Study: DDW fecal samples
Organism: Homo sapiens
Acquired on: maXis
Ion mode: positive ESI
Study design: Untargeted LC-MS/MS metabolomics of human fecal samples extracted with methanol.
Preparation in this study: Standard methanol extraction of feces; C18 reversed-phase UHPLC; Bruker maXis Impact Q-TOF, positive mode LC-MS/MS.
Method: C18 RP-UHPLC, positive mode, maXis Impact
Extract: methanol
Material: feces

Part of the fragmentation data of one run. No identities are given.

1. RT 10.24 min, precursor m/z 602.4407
#	m/z	Abundance %
1	602.4397	100
2	490.3225	13
3	600.4281	12
4	124.0856	11
5	317.1760	8
6	125.0872	6
7	599.4604	6
8	491.3228	6
9	177.0860	5

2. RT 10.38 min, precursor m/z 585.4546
#	m/z	Abundance %
1	411.3636	100
2	412.3660	35
3	397.3484	10
4	548.5404	8
5	583.4526	6
6	413.3673	6
7	558.0157	6
8	284.2961	5
9	549.5432	3
10	398.3492	3
11	566.5518	2
12	585.4625	2
13	302.3028	2
14	173.1341	2
15	282.2820	2
16	266.2843	2
17	582.4561	2

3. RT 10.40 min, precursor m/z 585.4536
#	m/z	Abundance %
1	411.3635	100
2	412.3676	37
3	548.5417	17
4	558.0190	12
5	284.2979	8
6	549.5432	5
7	413.3658	5
8	583.4656	4
9	397.3504	4
10	266.2840	4
11	190.1049	3
12	142.0876	3
13	582.4765	3
14	301.1472	3
15	583.4139	3

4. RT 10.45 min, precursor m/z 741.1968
#	m/z	Abundance %
1	299.0620	100
2	359.0283	49
3	262.2531	33
4	415.0383	29
5	300.0630	28
6	239.0943	28
7	149.0448	25
8	167.0562	24
9	225.0440	20
10	281.0521	19
11	360.0314	17
12	355.0708	16
13	344.9778	14
14	429.0880	13
15	341.0178	12
16	301.0610	12
17	544.5091	11
18	285.0116	11
19	361.0286	9
20	416.0394	9
21	147.0644	8
22	417.0329	8
23	221.0833	7
24	562.5191	7
25	356.0677	6
26	226.0437	5
27	503.1076	5
28	430.0910	5
29	280.2624	5
30	357.0682	5
31	282.0496	4
32	240.0926	4
33	263.2550	4
34	546.5231	4
35	150.0440	4
36	286.0112	4

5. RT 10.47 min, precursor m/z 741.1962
#	m/z	Abundance %
1	262.2535	100
2	299.0624	51
3	359.0290	30
4	544.5094	27
5	263.2567	19
6	562.5207	19
7	280.2647	16
8	167.0562	15
9	149.0454	15
10	225.0440	14
11	300.0627	13
12	281.0497	13
13	415.0368	12
14	239.0953	12
15	250.2537	11
16	545.5120	11
17	344.9777	10
18	724.5715	10
19	355.0720	8
20	300.2905	8
21	360.0303	7
22	285.0092	7
23	546.5242	6
24	563.5273	6
25	301.0635	6
26	532.5082	6
27	341.0199	5
28	245.2265	5
29	233.2266	5
30	429.0853	5
31	416.0398	5
32	147.0661	4
33	221.0853	4
34	361.0296	4
35	240.0931	4
36	282.0533	4

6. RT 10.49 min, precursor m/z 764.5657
#	m/z	Abundance %
1	764.5671	100
2	762.5185	5

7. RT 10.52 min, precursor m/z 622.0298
#	m/z	Abundance %
1	622.0297	100
2	540.0062	12
3	477.9897	5
4	558.0174	4
5	475.9944	3
6	393.9717	3
7	455.9871	2
8	413.9774	2
9	415.9742	2
10	541.0104	1
11	331.9540	1
12	351.9610	1
13	289.9450	1
14	457.9842	1
15	478.9863	1
16	559.0175	1
17	290.9269	1
18	395.9670	1

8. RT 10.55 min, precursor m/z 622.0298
#	m/z	Abundance %
1	622.0297	100
2	540.0067	12
3	477.9896	5
4	558.0168	4
5	475.9942	3
6	393.9717	2
7	455.9887	2
8	415.9733	2
9	413.9778	2
10	541.0092	2
11	331.9531	1
12	351.9601	1
13	478.9884	1
14	289.9442	1
15	457.9842	1
16	559.0192	1
17	353.9573	1

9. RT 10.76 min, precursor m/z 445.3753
#	m/z	Abundance %
1	385.3472	100
2	109.0647	48
3	386.3501	30
4	97.0659	25
5	367.3371	13
6	123.0821	12
7	123.1163	8
8	387.3520	6
9	147.1143	6
10	109.1021	5
11	159.1163	5
12	368.3447	5
13	219.1738	4
14	95.0857	4
15	149.1278	4
16	163.1129	4
17	177.1272	4
18	110.0686	4
19	227.1814	3
20	255.2113	3
21	121.0997	3
22	167.0626	3
23	98.0687	3
24	139.0770	3
25	149.0984	3
26	105.0679	3
27	191.1426	3
28	443.3335	2

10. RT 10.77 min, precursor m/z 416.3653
#	m/z	Abundance %
1	151.0754	100
2	416.3646	22
3	191.1066	18
4	150.0677	17
5	152.0802	14
6	177.0920	7
7	123.0798	5
8	205.1228	3
9	192.1106	3
10	164.0817	2
11	122.0711	2
12	135.0819	2
13	137.0602	2
14	163.0749	1
15	145.1010	1
16	149.0998	1
17	153.0854	1
18	176.0821	1

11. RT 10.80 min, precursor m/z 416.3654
#	m/z	Abundance %
1	151.0751	100
2	191.1065	19
3	416.3654	18
4	150.0669	18
5	152.0799	14
6	177.0910	8
7	123.0801	4
8	205.1223	3
9	122.0732	3
10	192.1102	3
11	135.0796	2
12	164.0833	2
13	149.0951	2
14	137.0606	2
15	95.0856	1
16	173.0969	1
17	153.0836	1
18	163.0754	1
19	107.0486	1
20	165.0902	1
21	138.0658	1
22	178.0965	1
23	176.0847	1

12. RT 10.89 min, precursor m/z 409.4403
#	m/z	Abundance %
1	227.1431	100
2	97.1018	69
3	269.1913	45
4	173.0977	44
5	228.1476	41
6	201.1276	39
7	394.4045	38
8	241.1585	36
9	107.0511	33
10	311.2423	31
11	149.1342	30
12	213.1270	30
13	211.1478	25
14	229.1547	24
15	283.2069	23
16	215.1429	23
17	270.1939	22
18	199.1098	19

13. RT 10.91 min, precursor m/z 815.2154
#	m/z	Abundance %
1	355.0707	100
2	299.0619	79
3	239.0956	47
4	359.0278	40
5	356.0705	34
6	285.0104	28
7	225.0419	28
8	167.0546	23
9	149.0445	23
10	415.0357	21
11	357.0681	18
12	300.0630	17
13	221.0842	16
14	240.0970	14
15	281.0518	13
16	301.0595	11
17	344.9764	10
18	361.0284	10
19	418.9969	10
20	360.0283	9
21	286.0107	8
22	416.0395	8
23	341.0179	8
24	429.0886	8
25	147.0651	7
26	241.0946	7
27	345.9765	6
28	267.0013	5
29	222.0859	4
30	226.0425	4
31	420.9944	4
32	282.0495	4
33	207.0319	4
34	373.0772	4
35	419.9982	4
36	417.0289	4

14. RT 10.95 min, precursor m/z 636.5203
#	m/z	Abundance %
1	264.1228	100
2	190.1211	20
3	236.1291	17
4	192.1383	16
5	218.1170	14
6	265.1245	14
7	357.2818	11
8	282.1338	9
9	633.5018	9
10	163.1130	9
11	411.3614	8
12	636.5291	6
13	193.1411	6
14	150.0881	5
15	634.5137	5
16	633.4568	5
17	262.1054	5
18	107.0494	4
19	355.2578	4
20	311.2924	4

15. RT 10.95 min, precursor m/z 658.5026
#	m/z	Abundance %
1	658.5029	100
2	546.3756	20
3	547.3824	13
4	323.2579	7
5	311.2950	6
6	656.4786	5
7	81.0725	5

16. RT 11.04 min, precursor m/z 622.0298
#	m/z	Abundance %
1	622.0294	100
2	540.0063	12
3	558.0169	5
4	477.9897	5
5	475.9944	3
6	393.9706	3
7	455.9878	2
8	413.9781	2
9	415.9728	2
10	541.0103	1
11	351.9599	1
12	331.9547	1
13	289.9450	1
14	457.9813	1
15	353.9550	1
16	559.0196	1
17	291.9397	1
18	329.9580	1
19	478.9892	1

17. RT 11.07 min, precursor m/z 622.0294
#	m/z	Abundance %
1	622.0294	100
2	540.0065	12
3	477.9899	5
4	558.0168	4
5	475.9933	3
6	393.9711	3
7	455.9877	2
8	413.9771	2
9	541.0078	2
10	415.9714	2
11	331.9539	1
12	351.9594	1
13	289.9427	1
14	559.0200	1
15	353.9539	1
16	478.9932	1
17	457.9834	1
18	287.9459	1

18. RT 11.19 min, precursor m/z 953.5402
#	m/z	Abundance %
1	563.2278	100
2	675.3536	55
3	731.4149	50
4	619.2918	49
5	620.2968	24
6	564.2324	24
7	163.1126	24
8	676.3647	19
9	415.1760	19
10	732.4183	19
11	729.2952	15
12	205.1220	8
13	471.2407	6
14	565.2153	6
15	149.0619	6
16	712.2795	5
17	677.3502	5

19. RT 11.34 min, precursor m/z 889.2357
#	m/z	Abundance %
1	355.0705	100
2	359.0292	93
3	299.0627	78
4	239.0943	70
5	429.0909	54
6	225.0426	37
7	167.0562	29
8	356.0719	28
9	300.0643	26
10	360.0287	26
11	430.0902	25
12	149.0443	25
13	285.0100	24
14	281.0502	22
15	221.0827	22
16	341.0177	20
17	357.0655	19
18	418.9944	14
19	431.0871	14
20	415.0355	14
21	361.0281	14
22	240.0954	13
23	73.0471	10
24	301.0609	10
25	344.9767	9
26	286.0124	8
27	147.0628	7
28	226.0414	7
29	241.0928	7
30	373.0815	7
31	489.0566	7
32	342.0178	6
33	207.0335	6
34	91.0582	6
35	222.0868	5
36	168.0547	5

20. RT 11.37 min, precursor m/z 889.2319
#	m/z	Abundance %
1	359.0282	100
2	355.0698	85
3	299.0623	66
4	239.0945	62
5	225.0441	42
6	429.0885	41
7	167.0560	33
8	360.0302	31
9	149.0435	23
10	430.0898	22
11	356.0691	22
12	221.0843	20
13	285.0083	20
14	300.0605	17
15	240.0966	15
16	361.0287	15
17	357.0663	15
18	341.0214	15
19	281.0531	13
20	418.9887	13
21	415.0449	10
22	301.0562	10
23	286.0116	10
24	431.0830	8
25	147.0670	7
26	227.0389	7
27	416.0357	6
28	419.9898	6
29	241.0943	6
30	266.9966	6
31	400.9839	6
32	344.9761	6
33	226.0424	6
34	222.0855	5
35	150.0486	5
36	489.0445	5

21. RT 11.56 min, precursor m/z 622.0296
#	m/z	Abundance %
1	622.0296	100
2	540.0067	12
3	477.9895	5
4	558.0170	4
5	475.9953	3
6	393.9706	3
7	455.9874	3
8	415.9729	2
9	413.9765	2
10	541.0087	2
11	331.9535	1
12	351.9604	1
13	289.9425	1
14	457.9858	1
15	353.9545	1
16	269.9362	1
17	478.9868	1
18	559.0192	1
19	329.9583	1
20	395.9670	1

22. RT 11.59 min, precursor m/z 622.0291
#	m/z	Abundance %
1	622.0292	100
2	540.0060	13
3	477.9900	5
4	558.0173	4
5	475.9940	3
6	393.9706	3
7	455.9871	2
8	413.9778	2
9	415.9728	2
10	541.0100	2
11	331.9535	1
12	351.9611	1
13	457.9826	1
14	559.0175	1
15	353.9554	1
16	289.9410	1
17	478.9859	1
18	373.9625	1
19	287.9482	1

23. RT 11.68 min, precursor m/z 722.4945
#	m/z	Abundance %
1	551.3289	100
2	607.3926	96
3	663.4529	77
4	495.2664	74
5	608.3956	43
6	664.4572	43
7	552.3322	39
8	496.2675	20
9	439.2054	14
10	665.4624	12
11	609.3990	9
12	440.2090	5
13	497.2613	4
14	553.3469	4
15	685.4405	3
16	383.1406	3

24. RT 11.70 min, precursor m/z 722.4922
#	m/z	Abundance %
1	551.3294	100
2	607.3919	91
3	495.2667	79
4	663.4551	65
5	608.3959	44
6	552.3333	36
7	664.4574	35
8	496.2704	29
9	439.2046	13
10	665.4627	9
11	609.3954	7
12	553.3348	6
13	497.2742	5
14	440.2063	4
15	685.4395	3
16	383.1427	3
17	666.4641	1
18	363.1743	1
19	441.2136	1

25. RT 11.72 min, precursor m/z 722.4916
#	m/z	Abundance %
1	551.3290	100
2	607.3917	90
3	495.2679	82
4	663.4544	67
5	608.3952	41
6	552.3320	38
7	664.4563	31
8	496.2702	28
9	439.2047	15
10	553.3365	8
11	665.4603	7
12	609.3982	7
13	440.2105	5
14	497.2719	5
15	685.4355	3
16	383.1436	2
17	610.4024	1
18	666.4660	1

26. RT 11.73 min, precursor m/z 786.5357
#	m/z	Abundance %
1	124.0868	100
2	607.3923	53
3	551.3311	50
4	495.2642	47
5	663.4586	44
6	608.3942	25
7	664.4595	23
8	552.3339	23
9	125.0877	14
10	126.0674	10
11	496.2678	8
12	665.4598	7
13	609.4037	7
14	497.2774	6
15	439.2040	5
16	123.0924	4
17	553.3466	4

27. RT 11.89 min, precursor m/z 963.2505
#	m/z	Abundance %
1	299.0621	100
2	359.0280	98
3	355.0700	82
4	239.0958	75
5	300.0641	61
6	225.0442	58
7	149.0446	43
8	429.0875	42
9	167.0565	42
10	415.0350	39
11	221.0859	32
12	341.0185	27
13	360.0318	23
14	430.0909	23
15	285.0063	22
16	356.0701	21
17	281.0526	17
18	301.0618	17
19	240.0931	16
20	416.0357	16
21	241.0909	16
22	361.0301	15
23	431.0923	13
24	357.0689	13
25	344.9776	12
26	295.1116	11
27	226.0437	10
28	147.0643	9
29	91.0574	9
30	73.0476	9
31	286.0110	8
32	227.0396	8
33	474.9986	8
34	150.0447	7
35	168.0552	7
36	342.0227	7

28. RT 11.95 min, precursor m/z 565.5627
#	m/z	Abundance %
1	264.2703	100
2	282.2799	39
3	265.2710	20
4	252.2679	13
5	310.3131	12
6	548.5341	8
7	283.2866	6
8	299.3105	6
9	284.2959	6
10	549.5574	5

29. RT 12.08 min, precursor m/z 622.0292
#	m/z	Abundance %
1	622.0294	100
2	540.0066	13
3	477.9896	5
4	558.0173	5
5	393.9712	3
6	475.9942	3
7	455.9868	3
8	541.0087	2
9	413.9767	2
10	331.9548	2
11	415.9733	2
12	351.9612	1
13	457.9840	1
14	289.9427	1
15	353.9572	1
16	395.9659	1
17	559.0188	1
18	329.9580	1
19	291.9391	1
20	478.9850	1

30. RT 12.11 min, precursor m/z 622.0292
#	m/z	Abundance %
1	622.0292	100
2	540.0061	12
3	477.9901	5
4	558.0162	4
5	393.9714	3
6	475.9938	3
7	455.9882	2
8	413.9781	2
9	415.9725	2
10	541.0079	1
11	331.9542	1
12	351.9604	1
13	559.0188	1
14	353.9546	1
15	289.9422	1
16	457.9837	1
17	287.9462	1
18	478.9851	1

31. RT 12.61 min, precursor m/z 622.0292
#	m/z	Abundance %
1	622.0294	100
2	540.0063	12
3	477.9893	5
4	558.0170	5
5	475.9946	3
6	393.9708	3
7	455.9855	3
8	415.9720	2
9	413.9776	2
10	331.9533	2
11	541.0079	1
12	351.9616	1
13	457.9833	1
14	289.9418	1
15	478.9866	1
16	329.9573	1
17	353.9557	1
18	559.0238	1
19	287.9485	1

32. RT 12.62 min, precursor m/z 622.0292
#	m/z	Abundance %
1	622.0292	100
2	540.0056	12
3	477.9894	5
4	558.0167	4
5	475.9934	3
6	393.9698	3
7	455.9870	2
8	415.9731	2
9	413.9764	2
10	331.9529	1
11	541.0109	1
12	351.9622	1
13	289.9433	1
14	457.9849	1
15	353.9543	1
16	478.9887	1
17	395.9657	1

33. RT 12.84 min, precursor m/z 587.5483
#	m/z	Abundance %
1	587.5479	100
2	558.0153	11

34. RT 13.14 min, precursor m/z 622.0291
#	m/z	Abundance %
1	622.0286	100
2	540.0053	12
3	477.9911	5
4	558.0152	4
5	393.9700	3
6	475.9915	3
7	455.9840	2
8	415.9721	2
9	413.9768	2
10	331.9543	2
11	541.0105	2
12	351.9605	2
13	457.9862	1
14	289.9438	1
15	287.9466	1
16	274.9311	1
17	353.9539	1
18	478.9886	1
19	395.9695	1
20	373.9686	1
21	456.9829	1
22	168.0024	1
23	559.0193	1
24	391.9765	1
25	333.9488	1
26	354.9413	1
27	269.9349	1
28	476.9947	1
29	248.9811	1

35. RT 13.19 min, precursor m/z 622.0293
#	m/z	Abundance %
1	622.0287	100
2	540.0061	12
3	477.9891	4
4	558.0159	4
5	393.9693	3
6	455.9857	3
7	475.9944	3
8	413.9773	2
9	541.0120	2
10	415.9733	1
11	351.9585	1
12	331.9525	1
13	457.9820	1
14	289.9433	1
15	269.9370	1
16	333.9510	1
17	478.9933	1
18	287.9472	1
19	373.9635	1
20	353.9591	1

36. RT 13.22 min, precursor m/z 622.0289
#	m/z	Abundance %
1	622.0287	100
2	540.0062	12
3	477.9887	5
4	558.0175	4
5	475.9922	3
6	393.9706	3
7	455.9871	2
8	413.9774	2
9	415.9728	1
10	541.0095	1
11	351.9627	1
12	331.9539	1
13	289.9414	1
14	478.9852	1
15	457.9828	1
16	269.9366	1
17	559.0219	1
18	373.9657	1
19	291.9399	1
20	290.9297	1

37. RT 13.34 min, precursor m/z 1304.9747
#	m/z	Abundance %
1	701.9604	100
2	703.9612	44
3	702.9673	13
4	1304.9636	11
5	622.0274	9
6	711.9586	9
7	704.9520	5
8	705.9778	3
9	681.9543	3

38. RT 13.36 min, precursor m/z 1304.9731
#	m/z	Abundance %
1	701.9612	100
2	703.9621	48
3	702.9608	15
4	1304.9698	12
5	711.9584	11
6	622.0297	8
7	704.9656	6
8	713.9504	4
9	681.9611	4
10	705.9784	3
11	683.9672	2
12	712.9670	2

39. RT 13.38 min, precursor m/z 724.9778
#	m/z	Abundance %
1	701.9616	100
2	703.9597	39
3	702.9604	17
4	681.9600	13
5	582.0167	10
6	713.9540	8
7	683.9532	7
8	602.0248	6
9	704.9591	5
10	705.9844	5
11	639.9546	5
12	711.9687	5
13	682.0065	4

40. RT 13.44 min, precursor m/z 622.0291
#	m/z	Abundance %
1	622.0287	100
2	540.0055	13
3	477.9890	5
4	558.0166	4
5	393.9711	3
6	475.9929	3
7	455.9867	2
8	415.9728	2
9	413.9774	2
10	541.0085	1
11	331.9524	1
12	351.9597	1
13	289.9434	1
14	353.9548	1
15	457.9840	1
16	559.0179	1
17	290.9267	1
18	395.9695	1
19	478.9868	1

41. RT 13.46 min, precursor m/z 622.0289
#	m/z	Abundance %
1	622.0288	100
2	540.0058	12
3	477.9892	5
4	558.0165	4
5	475.9947	3
6	393.9711	2
7	455.9870	2
8	415.9728	2
9	413.9764	2
10	541.0087	1
11	331.9551	1
12	351.9618	1
13	457.9826	1
14	289.9438	1
15	559.0227	1
16	353.9545	1

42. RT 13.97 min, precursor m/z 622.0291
#	m/z	Abundance %
1	622.0287	100
2	540.0059	13
3	477.9885	5
4	558.0164	4
5	475.9946	3
6	393.9696	3
7	455.9873	2
8	413.9754	2
9	415.9713	2
10	541.0089	1
11	331.9538	1
12	351.9590	1
13	289.9419	1
14	559.0200	1
15	478.9898	1
16	457.9825	1
17	291.9390	1
18	329.9593	1

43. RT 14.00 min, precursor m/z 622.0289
#	m/z	Abundance %
1	622.0288	100
2	540.0056	12
3	477.9895	5
4	558.0167	4
5	475.9943	3
6	393.9710	3
7	455.9865	2
8	415.9734	2
9	413.9769	2
10	541.0104	2
11	331.9526	1
12	351.9601	1
13	353.9558	1
14	559.0202	1
15	289.9416	1
16	457.9859	1
17	478.9879	1
18	291.9394	1
19	269.9371	1
